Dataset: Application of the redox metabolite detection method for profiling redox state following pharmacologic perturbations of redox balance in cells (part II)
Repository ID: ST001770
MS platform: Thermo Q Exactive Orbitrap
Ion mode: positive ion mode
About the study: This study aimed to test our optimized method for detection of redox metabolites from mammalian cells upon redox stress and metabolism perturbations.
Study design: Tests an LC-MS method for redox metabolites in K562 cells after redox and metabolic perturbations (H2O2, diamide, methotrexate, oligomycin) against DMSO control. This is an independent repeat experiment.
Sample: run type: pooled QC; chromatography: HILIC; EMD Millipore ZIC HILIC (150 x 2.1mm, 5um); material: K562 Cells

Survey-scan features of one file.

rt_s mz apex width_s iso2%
412 187.107 9.5e5 22 -
412 204.030 4.8e5 13 -
412 273.048 4.4e5 13 -
412 356.217 4.0e5 13 -
412 144.982 3.8e5 46 -
412 204.086 3.6e5 50 -
412 154.044 2.4e5 76 -
412 440.943 2.1e5 35 -
412 144.102 1.8e5 15 -
412 186.076 1.7e5 50 -
412 733.556 1.3e5 15 -
412 283.117 1.3e5 9 -
412 118.080 1.2e5 11 -
412 357.176 1.1e5 11 -
412 155.081 1.0e5 15 -
412 216.049 9.9e4 13 -
412 235.092 8.8e4 13 -
412 620.435 7.6e4 39 -
412 220.133 7.4e4 26 -
412 188.176 7.1e4 15 -
412 218.138 6.8e4 15 -
412 546.399 6.7e4 13 -
412 228.123 6.5e4 22 -
412 230.175 6.0e4 9 -
412 290.268 5.7e4 22 -
414 257.074 1.1e6 13 -
414 73.084 5.1e5 13 -
414 244.079 4.6e5 22 -
414 77.091 4.4e5 15 -
414 216.030 4.4e5 20 -
414 411.285 2.4e5 13 -
414 119.083 2.1e5 15 -
414 352.171 2.0e5 13 -
414 146.027 1.5e5 22 -
414 314.138 1.3e5 9 -
414 214.099 1.3e5 26 -
414 125.071 1.1e5 54 -
414 304.248 8.6e4 37 -
414 301.110 8.3e4 9 -
414 759.570 7.8e4 11 -
414 238.086 7.6e4 13 -
414 154.086 7.3e4 52 -
414 243.965 6.8e4 20 -
414 226.025 6.7e4 15 -
414 813.681 5.9e4 11 -
414 455.420 5.7e4 11 -
414 324.039 5.6e4 11 -
416 244.094 7.0e5 13 -
416 162.050 3.9e5 15 -
416 288.202 2.0e5 22 -
416 118.090 1.9e5 15 -
416 309.128 1.8e5 13 -
416 118.092 1.8e5 11 -
416 278.123 1.0e5 17 -
416 83.060 1.0e5 39 -
416 172.096 9.7e4 28 -
416 170.084 9.6e4 20 -
416 706.536 8.5e4 20 -
416 747.607 8.0e4 15 -
416 145.170 7.3e4 37 -
416 171.076 6.5e4 9 -
416 225.196 6.5e4 28 -
416 304.175 5.8e4 13 -
416 101.060 5.7e4 9 -
418 175.022 2.0e5 9 -
418 146.081 1.9e5 15 -
418 161.096 1.9e5 76 -
418 217.082 1.5e5 17 -
418 266.076 1.5e5 15 -
418 376.058 1.0e5 13 -
418 205.086 9.1e4 28 -
418 236.072 8.1e4 17 -
418 230.006 8.0e4 22 -
418 222.108 7.4e4 11 -
418 248.016 7.3e4 15 -
418 142.086 6.9e4 39 -
418 415.210 6.8e4 11 -
418 216.097 5.6e4 9 -
418 224.112 5.6e4 9 -
418 253.179 5.1e4 11 -
420 299.118 1.1e6 17 -
420 127.050 5.3e5 11 -
420 131.162 1.4e5 35 -
420 153.040 1.3e5 15 -
420 383.399 1.1e5 9 -
420 197.053 9.2e4 9 -
420 197.004 9.1e4 11 -
420 391.127 8.0e4 9 -
420 532.439 7.0e4 41 -
420 145.097 6.8e4 11 -
422 120.065 4.2e5 13 -
422 170.117 2.5e5 15 -
422 175.071 2.4e5 11 -
422 238.074 2.0e5 13 -
422 158.045 1.5e5 11 -
422 237.107 1.4e5 11 -
422 448.363 1.2e5 15 -
422 277.136 1.1e5 11 -
422 128.953 1.0e5 9 -
422 203.183 8.0e4 41 -
422 130.142 7.0e4 11 -
422 265.179 6.4e4 41 -
422 147.092 6.0e4 35 -
422 372.065 6.0e4 9 -
422 211.169 5.1e4 9 -
425 451.006 1.9e5 30 -
425 294.054 1.2e5 106 -
425 403.229 9.9e4 13 -
425 147.162 9.0e4 15 -
425 159.149 6.1e4 13 -
427 170.096 5.5e5 19 -
427 310.175 3.7e5 17 -
427 174.998 3.6e5 50 -
427 448.991 2.0e5 30 -
427 151.096 1.8e5 138 -
427 374.042 1.4e5 11 -
427 335.032 1.3e5 11 -
427 215.139 1.1e5 46 -
427 184.073 9.3e4 15 -
427 203.223 8.8e4 33 -
427 157.133 8.6e4 43 -
427 198.123 5.9e4 9 -
429 116.103 1.0e6 11 -
429 419.315 6.9e5 297 -
429 213.059 4.9e5 15 -
429 217.118 3.9e5 33 -
429 162.998 3.9e5 32 -
429 177.127 2.4e5 165 -
429 154.026 2.3e5 15 -
429 279.101 2.3e5 231 -
429 448.085 2.0e5 15 -
429 182.092 2.0e5 11 -
429 143.081 1.7e5 22 -
429 378.996 1.7e5 11 -
429 787.165 1.6e5 17 -
429 237.070 9.5e4 9 -
429 172.169 8.9e4 43 -
429 308.069 6.3e4 9 -
431 116.036 9.3e5 9 -
431 171.149 8.5e5 464 -
431 117.077 5.0e5 17 -
431 245.149 4.7e5 13 -
431 352.061 4.1e5 13 -
431 354.201 3.4e5 19 -
431 297.079 3.0e5 15 -
431 253.115 2.9e5 15 -
431 236.998 2.5e5 22 -
431 467.124 2.1e5 11 -
431 152.082 1.4e5 11 -
431 235.169 1.4e5 28 -
433 368.166 1.1e6 9 -
433 384.143 9.8e5 9 -
433 228.086 9.1e5 15 -
433 786.163 5.8e5 17 -
433 331.001 3.2e5 235 -
433 121.081 3.1e5 15 -
433 154.044 2.9e5 93 -
433 192.576 2.9e5 9 -
433 499.206 2.8e5 9 -
433 234.982 2.5e5 30 -
433 310.106 2.2e5 9 -
433 255.008 2.1e5 9 -
433 227.079 2.1e5 13 -
433 390.147 1.8e5 9 -
433 501.389 1.4e5 9 -
433 97.991 1.3e5 24 -
435 116.104 1.1e6 11 -
435 158.092 1.1e6 15 -
435 116.080 6.5e5 11 -
435 160.097 6.1e5 13 -
435 192.074 5.7e5 26 -
435 75.076 3.6e5 15 -
435 163.133 1.9e5 82 -
435 269.080 1.5e5 9 -
438 327.158 9.8e5 19 -
438 211.105 8.1e5 13 -
438 116.063 7.5e5 15 -
438 462.145 1.5e5 22 -
438 421.334 1.3e5 74 -
438 179.106 1.2e5 82 -
440 575.129 7.6e5 17 -
440 249.184 4.5e5 242 -
440 116.057 4.3e5 6 -
440 394.940 2.8e5 13 -
440 144.102 2.6e5 15 -
440 172.120 2.6e5 15 -
440 371.150 1.9e5 15 -
440 166.086 1.4e5 11 -
440 363.089 1.3e5 9 -
440 537.165 1.1e5 26 -
440 496.145 1.0e5 17 -
440 532.383 9.3e4 28 -
442 372.958 2.9e5 17 -
442 245.065 2.0e5 24 -
442 597.110 1.8e5 19 -
442 170.099 1.8e5 9 -
442 782.564 1.6e5 30 -
442 252.048 1.4e5 19 -
442 214.099 1.3e5 17 -
442 248.076 1.2e5 13 -
442 310.150 1.1e5 9 -
442 209.068 9.2e4 15 -
442 109.076 7.9e4 15 -
444 285.057 5.6e5 19 -
444 171.090 4.2e5 15 -
444 220.037 3.1e5 13 -
444 126.102 2.5e5 15 -
444 137.059 2.3e5 15 -
444 381.179 2.2e5 13 -
444 301.031 1.6e5 17 -
444 139.123 1.5e5 24 -
444 113.107 1.2e5 69 -
444 127.076 1.2e5 13 -
444 95.049 1.1e5 11 -
444 440.205 1.1e5 13 -
444 440.053 1.0e5 17 -
444 174.019 1.0e5 13 -
444 215.064 1.0e5 11 -
444 122.081 1.0e5 9 -
444 244.165 9.6e4 13 -
444 446.069 8.8e4 19 -
444 288.202 7.3e4 13 -
444 121.040 7.3e4 11 -
444 126.055 6.5e4 17 -
446 188.101 1.1e6 13 -
446 263.075 7.0e5 22 -
446 174.085 6.3e5 15 -
446 145.099 5.5e5 11 -
446 121.065 4.3e5 15 -
446 219.097 3.9e5 13 -
446 183.078 3.7e5 19 -
446 175.058 3.5e5 17 -
446 142.096 3.2e5 13 -
446 171.074 2.3e5 15 -
446 91.054 2.2e5 15 -
446 191.105 2.2e5 11 -
446 118.065 1.9e5 17 -
446 308.133 1.8e5 15 -
446 429.100 1.8e5 13 -
446 107.049 1.5e5 15 -
446 344.133 1.4e5 11 -
446 241.079 1.3e5 11 -
446 134.081 1.3e5 13 -
446 444.149 1.1e5 9 -
446 391.283 1.1e5 17 -
446 437.132 9.3e4 15 -
446 170.102 9.0e4 9 -
446 203.183 9.0e4 15 -
446 163.075 8.9e4 15 -
446 187.107 7.4e4 13 -
446 383.216 6.7e4 15 -
446 399.346 6.6e4 9 -
446 150.026 5.2e4 9 -
448 277.088 3.9e5 15 -
448 236.072 1.9e5 24 -
448 130.067 1.5e5 13 -
448 198.076 1.1e5 11 -
448 610.182 9.2e4 17 -
448 286.102 7.9e4 9 -
448 195.074 7.0e4 17 -
448 172.133 6.5e4 17 -
448 399.144 6.0e4 9 -
451 131.162 1.5e5 76 -
451 260.196 9.6e4 13 -
451 582.271 9.3e4 17 -
451 184.181 8.9e4 28 -
451 151.112 8.6e4 13 -
451 787.599 8.0e4 15 -
451 438.038 7.7e4 9 -
451 83.060 7.6e4 24 -
451 150.998 6.8e4 9 -
451 130.086 6.7e4 13 -
451 762.589 6.5e4 11 -
451 300.201 5.6e4 9 -
453 189.087 2.5e5 15 -
453 273.107 1.6e5 22 -
453 128.070 9.0e4 22 -
453 325.143 8.8e4 22 -
453 620.435 8.7e4 15 -
453 133.061 8.6e4 9 -
453 150.058 8.5e4 15 -
453 100.076 7.8e4 11 -
453 233.046 7.7e4 17 -
453 132.065 7.2e4 11 -
453 150.112 5.9e4 15 -
453 284.098 5.2e4 9 -
455 224.058 1.9e5 15 -
455 235.128 1.2e5 15 -
455 409.183 1.1e5 65 -
455 159.117 9.5e4 61 -
455 252.095 9.0e4 11 -
455 285.091 8.0e4 15 -
455 403.304 7.3e4 9 -
455 304.247 6.7e4 24 -
455 155.107 6.4e4 11 -
455 227.102 5.8e4 11 -
455 358.294 5.3e4 9 -
457 161.092 1.2e5 17 -
457 158.096 1.0e5 56 -
457 146.092 1.0e5 11 -
457 172.169 8.8e4 22 -
457 400.243 7.4e4 15 -
457 147.091 6.7e4 13 -
457 625.737 6.7e4 15 -
457 415.210 6.5e4 11 -
459 276.143 3.1e5 13 -
459 153.041 1.0e5 13 -
459 195.101 9.5e4 63 -
459 222.097 8.3e4 11 -
459 138.055 7.3e4 17 -
459 438.378 5.4e4 9 -
461 163.109 5.0e5 15 -
461 233.063 3.8e5 17 -
461 417.209 1.5e5 15 -
461 128.953 1.5e5 15 -
461 219.174 1.3e5 69 -
461 102.091 1.2e5 20 -
461 285.081 1.1e5 20 -
461 230.113 9.4e4 15 -
461 169.133 8.6e4 15 -
461 162.395 8.6e4 9 -
461 156.987 8.0e4 28 -
461 532.438 8.0e4 28 -
461 172.152 7.6e4 17 -
461 265.179 7.5e4 28 -
461 360.362 6.8e4 15 -
464 162.120 9.4e5 13 -
464 162.123 2.9e5 13 -
464 146.980 1.7e5 63 -
464 307.064 1.4e5 17 -
464 431.384 1.4e5 65 -
464 230.006 1.2e5 39 -
464 290.123 1.1e5 24 -
464 147.114 1.1e5 9 -
464 283.000 1.1e5 9 -
464 488.357 9.9e4 22 -
464 282.221 8.9e4 13 -
464 173.055 8.2e4 22 -
464 101.107 7.9e4 20 -
464 450.022 7.8e4 15 -
464 98.984 6.4e4 9 -
466 407.110 1.2e5 13 -
466 758.568 9.8e4 13 -
466 664.460 9.1e4 11 -
466 278.086 5.2e4 9 -
468 236.014 4.4e5 28 -
468 230.186 3.8e5 22 -
468 405.569 2.7e5 17 -
468 225.098 1.4e5 15 -
468 371.112 1.2e5 15 -
468 436.342 9.0e4 13 -
468 229.093 8.8e4 11 -
468 203.041 7.9e4 11 -
468 560.469 7.4e4 11 -
468 446.069 6.1e4 9 -
470 213.063 3.6e5 15 -
470 832.113 2.8e5 15 -
470 129.066 2.0e5 11 -
470 392.192 1.8e5 13 -
470 203.223 1.3e5 54 -
470 854.093 1.2e5 11 -
470 251.075 1.1e5 13 -
470 330.008 1.0e5 67 -
470 414.177 9.8e4 17 -
470 787.602 8.9e4 22 -
470 227.175 8.4e4 56 -
470 157.097 8.0e4 11 -
470 175.100 7.7e4 9 -
470 488.177 7.3e4 11 -
470 596.216 7.2e4 9 -
470 144.029 7.2e4 15 -
472 277.089 8.9e5 13 -
472 156.102 8.7e5 13 -
472 391.101 5.0e5 15 -
472 193.094 3.4e5 22 -
472 89.034 2.3e5 20 -
472 221.113 1.8e5 9 -
472 151.096 1.4e5 58 -
472 158.081 1.2e5 9 -
472 203.085 1.1e5 15 -
472 590.123 9.7e4 11 -
472 293.063 8.3e4 9 -
472 176.105 8.1e4 11 -
472 252.108 7.3e4 9 -
472 138.055 5.0e4 9 -
474 213.123 1.0e6 15 -
474 145.049 6.5e5 17 -
474 147.022 5.8e5 24 -
474 219.026 5.7e5 15 -
474 198.097 5.5e5 17 -
474 241.129 5.2e5 11 -
474 261.120 4.0e5 17 -
474 127.039 3.9e5 17 -
474 85.028 3.6e5 17 -
474 386.146 2.0e5 13 -
474 274.187 1.8e5 17 -
474 112.076 1.8e5 13 -
474 413.083 1.7e5 13 -
474 220.070 1.6e5 13 -
474 390.104 1.5e5 13 -
